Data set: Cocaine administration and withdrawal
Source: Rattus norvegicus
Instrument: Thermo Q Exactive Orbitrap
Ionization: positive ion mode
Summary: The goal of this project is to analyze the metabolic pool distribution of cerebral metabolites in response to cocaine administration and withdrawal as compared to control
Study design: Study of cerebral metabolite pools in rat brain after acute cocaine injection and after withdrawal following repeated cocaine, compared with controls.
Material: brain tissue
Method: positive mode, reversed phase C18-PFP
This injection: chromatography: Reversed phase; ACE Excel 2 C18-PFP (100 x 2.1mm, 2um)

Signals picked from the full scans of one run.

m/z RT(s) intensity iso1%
752.7 168 5.1e4 -
928.1 168 4.6e4 81
321.4 168 3.6e4 -
603.2 168 3.3e4 -
643.5 168 3.3e4 -
618.0 168 3.1e4 -
756.0 168 2.9e4 -
742.7 168 7.4e4 -
741.7 168 6.6e4 -
664.6 168 6.0e4 -
179.3 168 4.2e4 -
531.3 168 3.9e4 -
755.5 168 2.9e4 -
986.7 169 1.4e5 32
563.6 169 1.3e5 27
451.1 169 7.1e4 -
629.8 169 4.2e4 -
371.2 169 4.2e4 -
697.3 169 4.2e4 -
402.3 169 4.1e4 -
791.9 169 3.5e4 -
745.6 169 3.2e4 -
393.3 169 3.1e4 -
600.8 169 2.9e4 -
630.8 169 2.9e4 -
739.4 169 1.4e5 -
591.6 169 1.3e5 -
750.9 169 9.2e4 -
492.2 169 8.1e4 -
714.3 169 5.6e4 -
803.6 169 5.2e4 49
531.7 169 4.5e4 -
665.0 169 3.9e4 -
148.2 169 3.5e4 -
604.5 169 3.0e4 -
257.2 169 5.1e4 -
561.0 169 5.1e4 -
971.7 169 4.5e4 -
768.2 169 3.9e4 -
486.2 169 3.6e4 -
